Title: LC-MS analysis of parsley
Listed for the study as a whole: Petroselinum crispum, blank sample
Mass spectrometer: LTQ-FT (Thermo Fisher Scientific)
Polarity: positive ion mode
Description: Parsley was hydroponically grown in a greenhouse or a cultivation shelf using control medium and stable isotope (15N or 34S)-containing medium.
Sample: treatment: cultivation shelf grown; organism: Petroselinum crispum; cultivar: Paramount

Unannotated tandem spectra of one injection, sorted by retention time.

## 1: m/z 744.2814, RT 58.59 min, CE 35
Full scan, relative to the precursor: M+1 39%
ProductMz  Int.
275.233  6
381.050  10
382.217  9
396.273  6
397.454  7
398.347  14
399.250  6
568.345  8
578.297  12
579.301  21
594.336  6
595.416  17
596.313  83
597.350  100
614.307  28
615.312  22
725.302  46
726.398  82

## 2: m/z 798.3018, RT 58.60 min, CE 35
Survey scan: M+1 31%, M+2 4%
ProductMz  Int.
273.132  2
302.171  2
359.212  2
377.172  5
506.250  4
548.373  2
576.341  10
634.460  1
651.374  95
652.344  10
669.359  14
670.417  3
705.375  6
723.314  4
736.438  2
762.342  3
780.360  100
781.339  14

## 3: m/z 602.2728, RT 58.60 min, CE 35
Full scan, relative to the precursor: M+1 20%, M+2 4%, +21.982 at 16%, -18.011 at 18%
ProductMz  Int.
215.048  2
231.100  3
257.060  5
277.195  8
308.166  2
309.091  2
370.261  1
437.276  38
438.344  1
455.225  32
473.207  9
509.381  3
526.737  1
527.420  4
548.212  1
566.349  7
584.273  100
585.383  2

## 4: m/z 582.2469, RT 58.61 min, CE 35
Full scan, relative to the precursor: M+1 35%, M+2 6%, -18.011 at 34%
ProductMz  Int.
257.178  4
274.205  4
275.176  9
299.229  5
308.091  6
325.177  7
407.239  4
417.408  12
428.302  4
434.520  21
435.308  50
452.409  12
453.281  22
489.379  9
506.291  5
507.309  13
546.406  5
564.230  100

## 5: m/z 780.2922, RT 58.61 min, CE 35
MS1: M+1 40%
ProductMz  Int.
533.303  1
550.453  4
560.509  2
561.365  3
566.350  2
578.250  21
635.341  12
636.303  5
653.366  100
689.392  2
707.373  13
764.405  7

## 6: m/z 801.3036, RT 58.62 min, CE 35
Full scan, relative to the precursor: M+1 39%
ProductMz  Int.
377.209  4
379.172  3
508.371  3
578.294  8
579.297  2
651.368  5
652.570  16
653.388  62
654.439  30
670.455  3
671.375  15
672.399  6
707.283  6
708.379  2
725.179  5
764.439  3
782.363  100
783.411  45

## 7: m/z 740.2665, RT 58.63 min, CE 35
ProductMz  Int.
433.254  4
490.238  1
508.174  2
565.275  3
570.255  2
575.342  2
593.252  24
610.625  1
611.379  11
647.322  3
665.263  6
704.389  1
722.267  100

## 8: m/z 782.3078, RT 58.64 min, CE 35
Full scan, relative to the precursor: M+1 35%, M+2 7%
ProductMz  Int.
550.363  3
561.377  3
566.406  1
578.244  19
635.326  10
636.396  3
651.426  1
653.275  100
689.345  2
707.388  14
764.312  7

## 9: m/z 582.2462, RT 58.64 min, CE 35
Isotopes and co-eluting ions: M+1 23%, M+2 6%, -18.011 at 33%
ProductMz  Int.
273.174  5
274.113  7
275.149  9
299.228  6
308.181  4
325.168  8
407.333  6
417.281  12
433.312  4
434.505  30
435.333  69
452.308  15
453.227  28
489.282  11
507.275  14
546.356  6
563.561  17
564.386  100

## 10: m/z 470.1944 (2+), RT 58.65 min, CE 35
ProductMz  Int.
205.177  5
332.704  35
345.568  9
364.718  6
374.227  6
395.193  5
397.071  9
405.782  100
429.205  8
432.762  15
442.199  11
451.313  13
452.290  12
461.871  8
664.307  9
681.368  6
803.419  5
810.500  6

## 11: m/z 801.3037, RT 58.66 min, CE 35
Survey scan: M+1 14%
ProductMz  Int.
379.205  4
508.289  4
578.154  8
579.363  5
651.380  6
652.552  15
653.381  77
654.338  54
671.369  18
672.475  11
707.375  4
708.331  4
725.179  5
726.345  4
764.364  4
781.753  6
782.379  100
783.404  74

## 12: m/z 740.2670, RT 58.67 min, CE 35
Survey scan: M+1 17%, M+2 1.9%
ProductMz  Int.
433.465  2
490.189  1
565.388  1
593.284  18
611.255  12
647.378  3
665.414  3
722.300  100

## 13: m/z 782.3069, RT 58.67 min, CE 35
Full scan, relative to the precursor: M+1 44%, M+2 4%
ProductMz  Int.
550.289  4
560.478  1
561.290  3
566.472  2
578.259  19
635.371  10
636.411  4
644.318  1
651.791  3
653.321  100
689.424  2
706.714  2
707.403  13
764.503  7

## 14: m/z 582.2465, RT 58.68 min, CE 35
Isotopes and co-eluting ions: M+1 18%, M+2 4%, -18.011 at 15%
ProductMz  Int.
273.146  5
274.166  6
275.252  7
299.230  6
325.225  5
407.379  6
417.319  13
434.410  27
435.279  71
451.328  5
452.339  12
453.240  24
489.331  9
506.234  7
507.348  14
546.342  7
563.705  21
564.347  100

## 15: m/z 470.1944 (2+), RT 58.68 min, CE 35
ProductMz  Int.
332.776  28
345.534  9
364.735  8
374.174  7
395.184  11
397.107  8
405.811  100
429.315  9
432.714  19
433.333  6
442.255  11
451.297  16
452.390  13
461.640  11
664.236  10
674.272  6
681.305  7
810.430  7

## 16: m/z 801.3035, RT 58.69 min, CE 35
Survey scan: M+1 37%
ProductMz  Int.
377.176  3
379.149  4
508.268  3
577.416  3
578.250  8
579.505  2
651.518  3
652.566  19
653.389  68
654.436  27
670.392  4
671.393  15
672.386  7
707.369  4
708.118  4
725.388  4
782.383  100
783.382  41

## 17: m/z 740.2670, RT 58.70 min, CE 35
ProductMz  Int.
433.340  1
490.376  1
575.397  1
593.278  18
611.423  7
647.338  2
665.354  2
722.313  100

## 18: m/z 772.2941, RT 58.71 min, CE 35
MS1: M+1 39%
ProductMz  Int.
465.207  2
469.182  2
540.279  2
589.291  2
593.323  5
598.186  2
607.297  4
611.332  3
625.309  28
642.213  2
643.306  46
679.394  3
697.297  12
718.340  3
722.419  7
736.300  4
740.293  9
754.292  100

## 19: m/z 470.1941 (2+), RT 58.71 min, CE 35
ProductMz  Int.
309.609  7
332.699  34
341.256  8
345.659  12
364.733  7
395.241  8
396.979  10
405.749  100
406.359  13
429.205  12
432.832  24
442.206  12
451.302  18
452.296  16
461.557  14
664.371  9
681.390  7
810.493  8

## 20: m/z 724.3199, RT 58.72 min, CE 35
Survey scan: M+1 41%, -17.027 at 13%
ProductMz  Int.
267.205  4
340.210  6
384.288  4
400.439  8
417.238  100
466.442  6
542.191  5
577.395  17
578.139  9
593.363  5
594.399  21
595.395  37
648.429  10
649.472  10
662.617  4
679.542  4
705.664  12
706.544  48

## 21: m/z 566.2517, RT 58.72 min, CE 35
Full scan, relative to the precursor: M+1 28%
ProductMz  Int.
241.164  10
271.097  17
272.162  18
273.178  8
388.355  10
401.333  8
419.234  57
433.184  6
434.114  15
435.197  6
436.285  18
437.326  25
473.279  18
490.355  7
504.392  7
530.402  6
547.380  12
548.332  100

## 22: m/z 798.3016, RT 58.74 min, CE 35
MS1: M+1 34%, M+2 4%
ProductMz  Int.
273.231  2
275.226  2
359.267  1
377.188  4
506.226  3
548.311  2
576.337  12
594.286  2
633.331  3
651.337  100
668.159  3
669.321  19
705.302  8
722.885  2
723.538  2
736.558  2
762.449  2
780.385  98

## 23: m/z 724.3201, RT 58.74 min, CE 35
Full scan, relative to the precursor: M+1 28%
ProductMz  Int.
308.153  6
340.169  6
399.398  5
400.385  6
417.256  100
451.334  11
491.058  6
492.130  4
577.293  31
578.429  6
593.500  4
594.285  23
595.365  36
648.355  4
649.394  16
692.542  4
706.232  29
707.163  8

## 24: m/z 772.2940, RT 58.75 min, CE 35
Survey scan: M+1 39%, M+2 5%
ProductMz  Int.
469.472  1
522.199  2
540.140  3
589.297  4
592.507  2
593.408  6
607.274  5
607.952  1
611.375  3
625.347  22
643.238  43
679.389  2
697.461  11
718.417  4
722.263  11
736.315  4
740.339  14
754.292  100

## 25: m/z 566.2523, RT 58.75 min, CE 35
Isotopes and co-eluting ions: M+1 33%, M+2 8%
ProductMz  Int.
241.176  11
259.291  11
271.076  30
272.065  27
388.372  13
401.451  6
419.402  55
433.162  8
434.195  17
435.266  7
436.334  32
437.263  33
473.318  17
490.355  8
491.407  12
530.361  8
547.475  16
548.328  100

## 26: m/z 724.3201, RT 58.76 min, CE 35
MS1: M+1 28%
ProductMz  Int.
386.465  9
417.281  86
418.330  100
514.330  8
577.322  10
578.386  23
594.279  9
595.548  14
596.335  65
632.557  9
649.707  14
650.542  8
651.963  13
689.292  8
693.562  9
706.442  16
707.533  36
710.669  11

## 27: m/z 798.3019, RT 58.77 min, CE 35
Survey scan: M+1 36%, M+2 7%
ProductMz  Int.
273.226  1
302.179  1
359.345  2
377.281  3
506.237  3
548.451  2
576.335  11
594.342  3
633.450  2
651.394  94
668.579  5
669.383  15
705.378  9
722.644  1
723.462  4
736.554  1
762.462  3
780.371  100

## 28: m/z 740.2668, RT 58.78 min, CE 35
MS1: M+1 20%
ProductMz  Int.
275.171  1
379.229  1
396.211  3
490.410  1
565.402  2
566.330  2
575.356  1
576.399  3
593.329  17
594.361  21
611.352  13
612.305  6
647.315  2
665.296  4
666.406  1
722.328  100
723.316  47

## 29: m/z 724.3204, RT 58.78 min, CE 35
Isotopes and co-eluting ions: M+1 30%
ProductMz  Int.
274.099  2
312.194  2
340.371  3
386.281  4
389.389  4
400.341  8
417.298  100
451.555  4
560.438  3
577.317  18
594.426  28
595.310  18
648.354  8
649.400  4
678.404  3
688.239  3
705.794  11
706.555  25

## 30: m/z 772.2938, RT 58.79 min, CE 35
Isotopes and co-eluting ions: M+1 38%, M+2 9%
ProductMz  Int.
467.267  1
469.388  1
521.331  1
593.407  5
607.301  4
610.861  1
611.472  1
625.235  23
642.702  4
643.390  28
679.487  1
697.313  8
717.790  1
722.353  8
736.282  3
740.380  12
753.630  6
754.287  100

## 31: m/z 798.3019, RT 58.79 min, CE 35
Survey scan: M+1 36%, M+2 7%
ProductMz  Int.
377.218  5
378.173  4
506.161  4
507.216  5
576.254  4
577.385  9
578.301  9
595.240  4
651.561  22
652.432  82
653.388  46
670.368  22
671.406  18
706.464  5
707.441  4
724.188  4
781.318  100
782.373  77

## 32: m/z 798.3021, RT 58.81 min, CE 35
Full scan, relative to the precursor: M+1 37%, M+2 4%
ProductMz  Int.
273.157  2
275.217  2
359.165  2
377.139  5
506.336  3
548.296  3
575.844  2
576.451  11
593.382  2
594.256  3
633.249  3
651.320  93
668.447  6
669.410  22
705.372  8
723.387  5
762.390  3
780.368  100

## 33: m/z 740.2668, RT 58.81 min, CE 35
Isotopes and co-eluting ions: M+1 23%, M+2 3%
ProductMz  Int.
379.146  1
396.202  2
433.268  2
435.159  1
518.305  1
565.393  2
566.345  2
575.360  3
576.343  3
593.316  20
594.309  19
611.303  18
612.252  6
647.423  2
665.358  6
666.429  2
722.309  100
723.320  44

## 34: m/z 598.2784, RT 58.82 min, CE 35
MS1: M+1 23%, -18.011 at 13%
ProductMz  Int.
291.227  4
323.098  9
366.226  7
367.232  2
419.376  3
437.220  11
450.215  2
451.322  17
469.271  100
523.397  12
548.426  14
553.571  2
554.416  2
562.453  3
566.284  15
579.408  7
580.361  24
581.346  2

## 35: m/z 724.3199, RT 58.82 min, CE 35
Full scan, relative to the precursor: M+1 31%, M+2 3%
ProductMz  Int.
308.142  7
341.221  6
389.325  6
400.424  7
417.297  100
418.387  77
451.332  6
473.348  6
538.393  8
578.446  14
595.208  15
596.358  23
649.326  21
650.380  14
665.965  8
679.336  10
706.418  20
707.465  31

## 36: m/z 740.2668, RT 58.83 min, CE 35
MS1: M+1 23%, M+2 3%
ProductMz  Int.
275.206  4
379.234  3
396.164  5
525.199  3
566.222  6
567.244  3
576.191  7
577.376  8
593.538  4
594.361  53
595.287  34
611.442  4
612.303  25
613.334  14
666.473  4
722.750  7
723.367  100
724.387  99

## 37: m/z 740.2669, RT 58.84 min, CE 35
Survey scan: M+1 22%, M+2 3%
ProductMz  Int.
396.256  4
433.249  2
437.178  2
518.276  2
564.260  2
565.465  3
566.422  4
575.445  4
576.331  4
593.278  24
594.307  28
611.245  24
612.335  14
647.328  3
665.319  8
666.390  3
722.295  100
723.415  62

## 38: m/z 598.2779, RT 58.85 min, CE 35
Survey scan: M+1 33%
ProductMz  Int.
291.297  3
323.121  11
366.029  12
367.242  3
419.236  5
437.283  12
451.282  18
469.265  100
470.260  2
523.418  13
535.328  2
548.372  22
554.573  2
565.640  2
566.400  23
579.588  6
580.326  25
581.466  2

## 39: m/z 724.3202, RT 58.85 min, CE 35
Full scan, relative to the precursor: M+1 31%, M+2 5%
ProductMz  Int.
308.184  9
386.317  6
389.363  7
417.313  100
418.321  44
538.507  6
560.226  7
577.248  17
578.246  8
595.321  15
596.385  26
606.646  6
649.236  20
650.405  12
688.602  6
693.527  5
706.486  19
707.462  22

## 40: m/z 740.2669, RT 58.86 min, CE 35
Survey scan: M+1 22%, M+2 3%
ProductMz  Int.
275.190  4
379.139  3
396.273  4
491.339  2
566.278  2
567.328  2
576.278  6
577.352  6
593.239  3
594.317  34
595.337  37
612.153  19
613.331  15
649.443  3
666.443  4
667.376  6
723.317  57
724.349  100

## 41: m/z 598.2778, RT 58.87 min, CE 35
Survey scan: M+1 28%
ProductMz  Int.
259.307  2
291.243  5
323.211  10
366.192  11
367.331  3
419.236  7
436.784  2
437.440  9
451.256  20
469.246  100
491.322  2
505.305  2
523.320  9
548.387  20
566.321  31
579.534  5
580.327  28
588.606  1

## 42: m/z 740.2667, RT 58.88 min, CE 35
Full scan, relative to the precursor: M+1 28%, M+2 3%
ProductMz  Int.
275.239  4
379.031  5
396.282  7
433.396  3
566.191  5
567.099  3
576.318  8
577.321  8
594.324  62
595.308  43
611.302  7
612.294  44
613.343  18
666.323  10
667.419  6
706.333  4
723.339  100
724.322  97

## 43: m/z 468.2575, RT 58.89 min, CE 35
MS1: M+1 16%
ProductMz  Int.
150.064  1
207.132  1
217.223  5
262.264  2
272.263  3
290.167  18
300.192  10
318.251  32
328.161  1
353.242  1
367.169  10
421.373  1
432.252  2
435.762  1
450.273  100

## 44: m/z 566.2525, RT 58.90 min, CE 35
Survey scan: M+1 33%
ProductMz  Int.
259.212  11
271.065  25
272.092  35
316.268  6
388.366  20
401.321  12
419.330  97
433.058  7
434.093  20
435.267  10
436.270  36
437.313  46
473.251  19
490.381  11
491.386  18
504.360  8
547.632  31
548.418  100

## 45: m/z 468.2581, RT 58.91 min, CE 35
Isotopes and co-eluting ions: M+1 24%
ProductMz  Int.
217.158  4
262.016  2
272.277  2
290.250  19
300.181  10
318.199  30
328.139  2
367.182  10
432.282  2
450.300  100

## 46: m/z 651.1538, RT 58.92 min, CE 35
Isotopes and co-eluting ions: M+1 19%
ProductMz  Int.
271.091  100
357.142  1
403.139  2
433.260  6
475.206  3
503.424  2
519.193  61
521.182  1
565.102  7
607.546  1
632.371  4
633.366  4

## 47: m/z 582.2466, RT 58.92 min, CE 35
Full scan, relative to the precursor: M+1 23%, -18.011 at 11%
ProductMz  Int.
178.986  2
199.017  1
274.026  10
275.068  6
299.257  2
308.216  1
309.329  2
350.185  5
417.357  2
435.268  100
436.314  31
453.210  28
454.231  6
507.307  11
508.349  4
546.356  1
564.324  19
565.340  9

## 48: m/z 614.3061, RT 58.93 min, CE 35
ProductMz  Int.
339.330  13
382.329  17
435.320  14
453.274  10
467.259  45
485.335  100
539.384  19
540.670  6
544.531  5
549.999  6
563.532  7
564.381  41
566.214  7
581.190  13
582.278  88
595.333  37
596.320  62
597.376  10

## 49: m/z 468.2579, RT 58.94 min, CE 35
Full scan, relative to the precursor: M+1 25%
ProductMz  Int.
189.084  1
217.202  3
262.237  1
272.246  2
290.203  19
300.242  8
318.196  28
328.198  2
367.171  9
432.347  1
450.313  100

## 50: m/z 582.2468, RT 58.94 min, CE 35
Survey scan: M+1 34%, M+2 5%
ProductMz  Int.
179.038  2
274.184  7
275.252  4
306.172  1
307.245  1
308.260  2
309.370  2
324.134  2
350.277  4
417.303  2
435.287  100
436.262  25
453.208  24
454.280  6
507.366  12
508.365  4
564.330  19
565.373  6

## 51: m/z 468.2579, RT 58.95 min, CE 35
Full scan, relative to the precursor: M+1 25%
ProductMz  Int.
160.961  1
189.169  2
207.184  1
217.122  6
262.222  2
290.240  25
291.199  7
300.287  14
301.365  4
318.222  38
319.197  7
328.182  4
336.286  2
367.193  13
368.306  3
432.445  1
450.326  100
451.389  28

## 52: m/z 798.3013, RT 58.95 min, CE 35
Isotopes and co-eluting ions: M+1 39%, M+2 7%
ProductMz  Int.
377.150  9
506.168  6
576.364  13
577.407  13
594.273  8
595.330  5
634.393  7
651.415  93
652.372  74
669.276  51
670.365  38
705.313  4
706.484  6
723.425  6
724.358  5
763.431  4
780.334  72
781.395  100

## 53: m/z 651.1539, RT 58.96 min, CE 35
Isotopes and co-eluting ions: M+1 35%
ProductMz  Int.
271.130  100
313.331  1
403.291  2
433.276  6
475.230  4
501.113  1
503.332  2
519.144  65
521.324  2
565.209  5
576.358  1
607.354  1
632.372  3
633.411  4

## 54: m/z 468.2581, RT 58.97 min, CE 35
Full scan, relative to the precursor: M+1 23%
ProductMz  Int.
160.991  2
207.191  2
217.159  6
262.239  2
272.284  2
290.210  26
291.226  5
300.213  14
301.319  3
318.183  38
319.280  9
328.191  3
336.366  2
367.153  16
368.198  4
432.393  2
450.306  100
451.413  33

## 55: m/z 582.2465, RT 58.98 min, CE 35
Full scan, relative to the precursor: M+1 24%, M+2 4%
ProductMz  Int.
179.091  2
274.244  10
275.137  2
306.206  1
307.138  1
308.196  2
309.287  2
324.080  2
350.258  5
417.319  2
435.292  100
436.346  26
453.182  25
454.283  5
507.362  11
508.363  3
564.297  15
565.312  6

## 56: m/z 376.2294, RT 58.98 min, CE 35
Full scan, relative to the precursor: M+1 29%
ProductMz  Int.
164.124  1
205.165  1
246.261  1
249.251  1
278.204  3
279.269  1
284.214  4
285.316  1
298.270  2
302.299  1
308.301  1
314.262  100
326.373  6
327.351  2
343.314  41
344.301  11
357.339  2
358.335  3

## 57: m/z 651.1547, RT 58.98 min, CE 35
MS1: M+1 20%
ProductMz  Int.
271.035  100
403.233  3
432.705  1
433.336  5
475.275  2
503.273  1
519.248  60
522.324  1
565.119  7
607.418  1
632.458  3
633.335  4

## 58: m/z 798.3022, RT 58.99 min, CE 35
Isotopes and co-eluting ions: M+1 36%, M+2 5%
ProductMz  Int.
377.201  9
453.435  4
576.325  10
577.418  16
594.292  10
595.291  10
634.442  7
651.420  73
652.434  78
669.310  58
670.420  50
705.240  5
706.364  11
723.196  8
724.381  9
763.335  7
780.407  72
781.484  100

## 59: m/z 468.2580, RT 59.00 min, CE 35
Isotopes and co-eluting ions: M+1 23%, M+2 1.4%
ProductMz  Int.
161.135  2
217.214  5
262.216  2
272.286  3
290.206  24
291.293  5
300.252  12
301.338  3
310.164  1
318.215  36
319.329  8
328.086  3
336.378  2
367.226  14
368.218  3
432.393  2
450.316  100
451.318  29

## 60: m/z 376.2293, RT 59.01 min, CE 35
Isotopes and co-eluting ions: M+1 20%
ProductMz  Int.
163.869  3
187.176  2
249.130  3
272.317  1
278.342  3
284.178  9
285.138  1
298.249  2
301.290  1
302.327  1
308.261  1
314.281  100
326.323  8
327.299  2
343.292  61
344.323  15
357.344  4
358.301  3

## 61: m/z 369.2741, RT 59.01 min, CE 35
ProductMz  Int.
263.215  3
272.281  1
288.290  4
295.195  3
305.296  8
320.207  3
337.271  100
350.301  4
351.374  3

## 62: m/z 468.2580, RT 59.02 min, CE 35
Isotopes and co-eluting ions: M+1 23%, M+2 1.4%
ProductMz  Int.
217.116  4
218.236  5
290.124  10
291.214  20
292.130  9
300.251  6
301.278  15
318.213  11
319.219  29
320.298  12
332.652  8
367.666  7
368.266  10
369.291  6
405.831  29
432.681  4
451.310  100
452.335  68

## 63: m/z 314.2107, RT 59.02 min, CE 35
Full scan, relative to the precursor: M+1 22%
ProductMz  Int.
133.983  2
147.989  13
160.035  4
162.089  6
174.154  12
176.009  67
178.094  5
186.043  2
188.117  5
190.066  9
192.123  3
198.135  3
202.077  100
216.150  31
230.178  3
244.181  3
286.212  18
296.203  11

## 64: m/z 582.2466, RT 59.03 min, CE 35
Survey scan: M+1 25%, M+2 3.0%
ProductMz  Int.
177.082  1
178.986  2
274.145  7
275.221  1
306.067  5
307.162  2
309.262  2
323.346  1
324.184  5
350.213  4
417.251  2
435.275  100
452.441  3
453.239  16
507.361  12
508.360  2
564.213  21
565.268  1

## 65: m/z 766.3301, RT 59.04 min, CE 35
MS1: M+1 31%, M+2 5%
ProductMz  Int.
276.067  8
316.247  4
327.168  8
344.236  7
345.245  19
379.228  10
404.348  6
445.308  4
455.327  5
473.376  16
474.251  18
491.336  8
601.358  66
602.452  10
619.341  75
637.240  21
704.532  8
748.357  100

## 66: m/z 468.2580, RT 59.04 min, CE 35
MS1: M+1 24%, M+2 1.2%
ProductMz  Int.
217.169  2
263.279  2
290.217  7
291.244  17
300.270  3
301.263  11
302.279  1
319.254  22
320.295  3
329.220  2
332.726  2
367.170  3
368.203  12
369.197  2
405.797  6
433.401  1
451.352  100
452.333  14

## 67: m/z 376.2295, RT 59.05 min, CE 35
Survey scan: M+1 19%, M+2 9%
ProductMz  Int.
164.128  3
205.251  2
246.104  6
249.153  3
278.201  8
284.235  12
285.317  3
298.364  3
301.289  2
302.215  2
314.263  30
325.260  2
326.293  16
327.311  4
343.330  100
344.323  24
357.371  7
358.332  6

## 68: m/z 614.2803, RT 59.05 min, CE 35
ProductMz  Int.
339.084  11
379.406  14
382.178  9
435.307  22
453.289  8
454.546  8
467.199  36
485.249  100
539.409  25
549.199  10
563.347  8
564.364  20
566.353  7
578.413  9
581.290  31
582.341  47
595.388  62
596.311  50

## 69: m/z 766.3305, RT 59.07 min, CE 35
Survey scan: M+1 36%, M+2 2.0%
ProductMz  Int.
276.221  7
327.222  11
345.299  16
361.984  10
379.268  6
404.266  9
455.241  6
473.214  19
474.344  20
491.391  9
601.354  81
602.381  9
619.359  88
637.279  25
704.554  12
730.339  8
747.777  10
748.418  100

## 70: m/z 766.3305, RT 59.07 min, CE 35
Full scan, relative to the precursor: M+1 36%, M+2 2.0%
ProductMz  Int.
276.110  8
327.201  8
345.215  24
379.262  10
455.296  6
473.314  16
474.355  24
491.402  9
601.366  63
602.383  31
619.353  84
620.394  29
637.272  25
638.379  7
704.508  11
731.357  6
748.376  100
749.409  34

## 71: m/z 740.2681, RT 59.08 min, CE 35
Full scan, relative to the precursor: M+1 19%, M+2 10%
ProductMz  Int.
399.042  4
415.237  3
433.342  7
482.264  4
508.236  6
518.285  20
557.306  8
565.394  4
566.459  3
570.369  7
575.376  16
593.312  85
610.320  4
611.284  60
647.312  8
665.329  26
704.396  4
722.290  100

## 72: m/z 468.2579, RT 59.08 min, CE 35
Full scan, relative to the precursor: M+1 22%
ProductMz  Int.
217.179  2
218.167  3
273.313  2
290.229  7
291.219  19
300.186  4
301.260  11
318.249  9
319.184  27
320.324  2
329.156  2
367.169  3
368.159  13
369.251  2
405.812  4
433.327  2
451.284  100
452.336  13

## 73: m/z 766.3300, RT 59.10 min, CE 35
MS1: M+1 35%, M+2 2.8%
ProductMz  Int.
276.180  8
327.162  9
344.243  6
345.265  25
379.145  10
404.332  6
455.362  6
473.325  20
474.312  21
491.491  10
601.371  81
602.458  9
619.354  86
637.315  21
704.583  13
730.441  6
731.434  6
748.379  100

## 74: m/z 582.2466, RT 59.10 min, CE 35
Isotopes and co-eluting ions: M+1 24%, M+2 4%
ProductMz  Int.
176.998  2
274.100  11
275.324  2
288.258  2
299.197  2
306.062  13
308.227  2
309.251  2
324.082  10
350.186  5
379.386  2
417.323  2
435.278  100
452.530  2
453.161  21
507.321  13
508.399  2
564.210  32
